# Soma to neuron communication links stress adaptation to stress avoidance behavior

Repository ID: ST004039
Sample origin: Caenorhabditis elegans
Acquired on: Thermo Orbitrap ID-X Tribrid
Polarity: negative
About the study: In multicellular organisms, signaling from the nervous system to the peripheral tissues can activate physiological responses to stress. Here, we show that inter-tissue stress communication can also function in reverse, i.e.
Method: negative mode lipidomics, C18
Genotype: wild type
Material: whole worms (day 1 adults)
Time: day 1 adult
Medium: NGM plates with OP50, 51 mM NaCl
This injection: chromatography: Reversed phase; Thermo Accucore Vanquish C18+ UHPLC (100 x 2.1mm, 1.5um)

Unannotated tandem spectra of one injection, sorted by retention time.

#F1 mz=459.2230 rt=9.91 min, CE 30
MZ=59.0139 rel=100
MZ=459.2288 rel=54
MZ=129.1203 rel=31
MZ=272.8055 rel=28
MZ=262.9455 rel=28

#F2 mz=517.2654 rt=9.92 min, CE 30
MZ=59.0139 rel=100
MZ=113.0606 rel=55
MZ=97.0663 rel=36
MZ=249.8984 rel=36

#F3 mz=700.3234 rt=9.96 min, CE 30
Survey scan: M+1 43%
MZ=345.4534 rel=100
MZ=97.0682 rel=92
MZ=90.3326 rel=88
MZ=227.2534 rel=86
MZ=113.3166 rel=85
MZ=266.6847 rel=74

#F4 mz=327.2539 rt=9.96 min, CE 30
MZ=327.2567 rel=100
MZ=59.0139 rel=67
MZ=113.0605 rel=31
MZ=309.2454 rel=29
MZ=140.8188 rel=28
MZ=80.9434 rel=26
MZ=183.1622 rel=22
MZ=85.0677 rel=22

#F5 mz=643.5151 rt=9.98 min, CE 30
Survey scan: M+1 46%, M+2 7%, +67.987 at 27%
MZ=118.6179 rel=100
MZ=125.7782 rel=99

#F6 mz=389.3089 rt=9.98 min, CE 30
MZ=59.0138 rel=100
MZ=87.0087 rel=9
MZ=150.6114 rel=7
MZ=71.7796 rel=6
MZ=74.3540 rel=6

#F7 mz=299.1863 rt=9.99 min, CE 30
MZ=299.1888 rel=100
MZ=59.0138 rel=54
MZ=87.0089 rel=46
MZ=89.8901 rel=29

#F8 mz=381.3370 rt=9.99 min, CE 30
MZ=381.3350 rel=100
MZ=133.5988 rel=15
MZ=68.4140 rel=15
MZ=277.4452 rel=15
MZ=51.4037 rel=15
MZ=74.5365 rel=14
MZ=173.9737 rel=14

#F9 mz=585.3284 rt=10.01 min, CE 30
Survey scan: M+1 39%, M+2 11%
MZ=159.0846 rel=100
MZ=160.0872 rel=3

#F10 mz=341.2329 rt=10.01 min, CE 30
MZ=59.0140 rel=100
MZ=341.2312 rel=97
MZ=239.0447 rel=45
MZ=97.0652 rel=45
MZ=50.9645 rel=44
MZ=52.0548 rel=43

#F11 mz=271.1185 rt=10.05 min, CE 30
MZ=271.1201 rel=100
MZ=238.9993 rel=34

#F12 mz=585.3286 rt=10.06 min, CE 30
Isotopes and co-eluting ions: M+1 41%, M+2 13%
MZ=159.0846 rel=100
MZ=160.0866 rel=41
MZ=161.0806 rel=29
MZ=162.0854 rel=4
MZ=572.3026 rel=2

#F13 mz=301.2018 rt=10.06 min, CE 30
MZ=59.0138 rel=100
MZ=301.2041 rel=34

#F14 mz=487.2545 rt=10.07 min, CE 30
MZ=59.0139 rel=100
MZ=114.0973 rel=27
MZ=118.9785 rel=24
MZ=102.5671 rel=24
MZ=130.8134 rel=23

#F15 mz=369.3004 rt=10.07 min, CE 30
MZ=369.2985 rel=100
MZ=59.0139 rel=45
MZ=51.8336 rel=29
MZ=64.4128 rel=28
MZ=263.5872 rel=27
MZ=285.8615 rel=24
MZ=94.6577 rel=22

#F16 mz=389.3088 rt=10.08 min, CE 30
MZ=59.0138 rel=100
MZ=324.8112 rel=8
MZ=64.7294 rel=8
MZ=62.3484 rel=7
MZ=59.1439 rel=7
MZ=234.8155 rel=7
MZ=109.4467 rel=7
MZ=71.1783 rel=7
MZ=87.3027 rel=7

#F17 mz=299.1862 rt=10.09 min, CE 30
MZ=299.1889 rel=100
MZ=87.0089 rel=73
MZ=59.0140 rel=63
MZ=201.9932 rel=48
MZ=246.0983 rel=45
MZ=57.0343 rel=42
MZ=57.0310 rel=41
MZ=225.9311 rel=33

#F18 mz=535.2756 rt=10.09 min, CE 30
MZ=59.0139 rel=100
MZ=97.0661 rel=62
MZ=75.0459 rel=55
MZ=209.0862 rel=51
MZ=152.9577 rel=49

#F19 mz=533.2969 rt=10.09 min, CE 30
MZ=301.7090 rel=100
MZ=62.4470 rel=100
MZ=79.1396 rel=91
MZ=332.1974 rel=88
MZ=97.9879 rel=85

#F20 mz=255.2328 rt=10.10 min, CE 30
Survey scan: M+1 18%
MZ=255.2325 rel=100
MZ=87.0085 rel=1

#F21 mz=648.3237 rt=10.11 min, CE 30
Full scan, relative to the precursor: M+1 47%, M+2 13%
MZ=149.1452 rel=100
MZ=500.3132 rel=92
MZ=265.7159 rel=91
MZ=109.6390 rel=86

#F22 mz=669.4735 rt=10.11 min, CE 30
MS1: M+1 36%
MZ=278.8116 rel=100
MZ=198.2544 rel=100
MZ=275.7077 rel=90
MZ=191.1477 rel=90

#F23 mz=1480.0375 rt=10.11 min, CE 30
MZ=301.2179 rel=100
MZ=255.2339 rel=59
MZ=736.4928 rel=48
MZ=737.4960 rel=39
MZ=302.2211 rel=34
MZ=228.2692 rel=15
MZ=151.1368 rel=12

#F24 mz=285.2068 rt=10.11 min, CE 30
MZ=285.2074 rel=100
MZ=59.0140 rel=88

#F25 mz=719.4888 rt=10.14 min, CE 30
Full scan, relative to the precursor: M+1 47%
MZ=167.0001 rel=100
MZ=677.9581 rel=95
MZ=225.2668 rel=94
MZ=114.5009 rel=91
MZ=272.5634 rel=86

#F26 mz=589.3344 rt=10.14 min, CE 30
MZ=159.0845 rel=100
MZ=161.0807 rel=58
MZ=160.0868 rel=50
MZ=162.0860 rel=10
MZ=103.0528 rel=3

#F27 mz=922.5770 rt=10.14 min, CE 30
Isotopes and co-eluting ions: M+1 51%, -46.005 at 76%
MZ=141.0170 rel=100
MZ=615.4798 rel=16
MZ=101.9982 rel=15
MZ=347.3275 rel=14
MZ=376.4079 rel=14
MZ=380.0223 rel=12
MZ=238.2344 rel=12

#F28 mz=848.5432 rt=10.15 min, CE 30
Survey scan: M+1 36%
MZ=301.2174 rel=100
MZ=309.2826 rel=99
MZ=619.2258 rel=64
MZ=848.5386 rel=54

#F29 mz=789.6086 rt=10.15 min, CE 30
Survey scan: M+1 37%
MZ=281.2480 rel=100
MZ=301.2190 rel=83
MZ=267.2325 rel=21
MZ=166.1140 rel=19
MZ=227.2020 rel=19
MZ=203.7649 rel=16

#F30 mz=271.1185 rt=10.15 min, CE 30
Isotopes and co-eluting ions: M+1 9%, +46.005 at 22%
MZ=271.1203 rel=100
MZ=87.0089 rel=54
MZ=59.0139 rel=41
MZ=57.0346 rel=35

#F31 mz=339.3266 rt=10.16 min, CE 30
MZ=258.2357 rel=100
MZ=57.8682 rel=90
MZ=78.3806 rel=81

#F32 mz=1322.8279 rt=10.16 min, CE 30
MZ=301.2177 rel=100
MZ=1203.3997 rel=88
MZ=858.9597 rel=75
MZ=137.9697 rel=67
MZ=180.9888 rel=66
MZ=154.2001 rel=66
MZ=429.1869 rel=61

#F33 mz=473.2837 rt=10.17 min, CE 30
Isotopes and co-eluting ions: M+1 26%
MZ=473.2831 rel=100
MZ=59.0139 rel=20
MZ=143.0721 rel=7
MZ=324.8001 rel=7
MZ=112.1489 rel=7
MZ=350.8025 rel=6

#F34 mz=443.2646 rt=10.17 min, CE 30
MZ=59.0139 rel=100
MZ=359.1545 rel=47
MZ=71.0842 rel=26
MZ=300.3683 rel=24
MZ=61.0311 rel=23

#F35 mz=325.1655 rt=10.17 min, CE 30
MZ=325.3116 rel=100
MZ=325.2374 rel=96
MZ=761.3154 rel=69
MZ=770.1633 rel=67
MZ=584.1570 rel=58

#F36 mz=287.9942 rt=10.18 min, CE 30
MZ=59.0138 rel=100
MZ=227.9737 rel=14
MZ=203.9743 rel=10
MZ=113.0785 rel=3

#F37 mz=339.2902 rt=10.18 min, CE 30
MZ=89.0244 rel=100
MZ=50.9124 rel=80

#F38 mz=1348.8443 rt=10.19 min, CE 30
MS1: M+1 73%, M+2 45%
MZ=301.2174 rel=100
MZ=281.2502 rel=66
MZ=762.5247 rel=27
MZ=543.9275 rel=22
MZ=257.2274 rel=22
MZ=277.2177 rel=19
MZ=196.2319 rel=19

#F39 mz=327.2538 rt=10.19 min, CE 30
MZ=327.2565 rel=100
MZ=59.0140 rel=34
MZ=161.2538 rel=19
MZ=67.3274 rel=19
MZ=251.3648 rel=18
MZ=91.2172 rel=18
MZ=52.6170 rel=17

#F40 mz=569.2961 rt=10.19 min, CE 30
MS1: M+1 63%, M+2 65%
MZ=569.2974 rel=100
MZ=160.7177 rel=7
MZ=71.4631 rel=7
MZ=97.3359 rel=7
MZ=462.6437 rel=7

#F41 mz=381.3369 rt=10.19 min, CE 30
MZ=381.3353 rel=100
MZ=102.1630 rel=18

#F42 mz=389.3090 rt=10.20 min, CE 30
MZ=59.0138 rel=100
MZ=63.0090 rel=9
MZ=87.0089 rel=8
MZ=140.0947 rel=8

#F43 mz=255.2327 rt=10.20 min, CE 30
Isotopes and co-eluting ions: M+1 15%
MZ=255.2324 rel=100
MZ=108.9229 rel=1

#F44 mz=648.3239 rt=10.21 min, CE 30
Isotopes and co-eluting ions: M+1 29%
MZ=91.1123 rel=100
MZ=343.0897 rel=91
MZ=314.8050 rel=90
MZ=348.7141 rel=89
MZ=183.0222 rel=87

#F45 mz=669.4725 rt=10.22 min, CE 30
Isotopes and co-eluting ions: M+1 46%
MZ=88.5583 rel=100
MZ=74.2025 rel=96
MZ=95.4893 rel=85
MZ=113.7003 rel=84

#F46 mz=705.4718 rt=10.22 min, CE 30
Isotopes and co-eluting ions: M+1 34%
MZ=86.3886 rel=100
MZ=158.5597 rel=99
MZ=210.9171 rel=97
MZ=94.7339 rel=90

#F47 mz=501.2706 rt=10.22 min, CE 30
MZ=59.0139 rel=100
MZ=97.0662 rel=57
MZ=165.1725 rel=51
MZ=92.0747 rel=39

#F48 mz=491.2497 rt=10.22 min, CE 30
MZ=59.0138 rel=100
MZ=222.1307 rel=46
MZ=449.7094 rel=45
MZ=197.1465 rel=44
MZ=377.4556 rel=42

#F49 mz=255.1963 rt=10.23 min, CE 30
MZ=255.1973 rel=100
MZ=78.8987 rel=6

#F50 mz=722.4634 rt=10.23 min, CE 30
MZ=173.6618 rel=100
MZ=192.3376 rel=92
MZ=171.2809 rel=92
MZ=175.0505 rel=86

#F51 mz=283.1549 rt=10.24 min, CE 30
MZ=283.1577 rel=100
MZ=130.8678 rel=79

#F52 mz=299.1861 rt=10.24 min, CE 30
MZ=299.1898 rel=100
MZ=59.0139 rel=79
MZ=87.0089 rel=72
MZ=286.7202 rel=48
MZ=82.9883 rel=44
MZ=120.0968 rel=43
MZ=58.0880 rel=42

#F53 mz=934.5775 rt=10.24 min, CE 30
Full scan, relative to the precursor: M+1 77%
MZ=141.0168 rel=100
MZ=235.2277 rel=10
MZ=698.7479 rel=9
MZ=329.3818 rel=9
MZ=691.5049 rel=9

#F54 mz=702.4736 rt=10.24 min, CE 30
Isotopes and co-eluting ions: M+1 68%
MZ=267.2331 rel=100
MZ=227.2025 rel=46
MZ=110.6543 rel=19
MZ=282.4223 rel=18
MZ=162.3385 rel=15
MZ=340.9478 rel=15

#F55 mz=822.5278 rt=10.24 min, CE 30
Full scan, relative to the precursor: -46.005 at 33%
MZ=305.2485 rel=100
MZ=281.2487 rel=51
MZ=178.9659 rel=5
MZ=105.0937 rel=5
MZ=497.9690 rel=4

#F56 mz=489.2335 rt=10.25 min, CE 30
MZ=59.0139 rel=100
MZ=139.0403 rel=66
MZ=185.0476 rel=62
MZ=67.0563 rel=57

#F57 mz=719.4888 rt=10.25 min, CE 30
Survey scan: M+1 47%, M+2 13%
MZ=301.2172 rel=100
MZ=278.2097 rel=54
MZ=368.9396 rel=52
MZ=316.7599 rel=50
MZ=89.9599 rel=43

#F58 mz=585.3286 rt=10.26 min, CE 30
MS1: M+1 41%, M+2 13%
MZ=159.0846 rel=100
MZ=160.0862 rel=3

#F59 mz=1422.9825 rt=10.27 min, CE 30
MZ=480.4467 rel=100
MZ=604.8758 rel=96
MZ=233.8667 rel=96
MZ=308.1717 rel=90
MZ=1101.5116 rel=87
MZ=686.2775 rel=86
MZ=201.8161 rel=82

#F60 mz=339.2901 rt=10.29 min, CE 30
MZ=339.2871 rel=100
MZ=50.2525 rel=9
MZ=51.4646 rel=8
MZ=62.3159 rel=8
MZ=57.5568 rel=8
MZ=103.5862 rel=8

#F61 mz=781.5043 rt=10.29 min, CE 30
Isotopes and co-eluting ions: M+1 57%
MZ=121.0294 rel=100
MZ=305.2490 rel=50
MZ=781.5025 rel=28
MZ=279.2319 rel=23
MZ=281.2442 rel=21
MZ=518.3839 rel=16
MZ=127.0224 rel=16
MZ=281.1983 rel=15
MZ=129.1358 rel=15
MZ=303.2321 rel=14
MZ=192.9312 rel=13

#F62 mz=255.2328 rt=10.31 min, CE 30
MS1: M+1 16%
MZ=255.2324 rel=100
MZ=255.1969 rel=13
MZ=255.1603 rel=2
MZ=255.2684 rel=2
MZ=255.2604 rel=1
MZ=255.1243 rel=1

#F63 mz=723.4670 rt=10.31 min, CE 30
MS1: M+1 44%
MZ=303.2317 rel=100
MZ=94.1479 rel=76
MZ=152.0807 rel=76
MZ=189.0442 rel=75
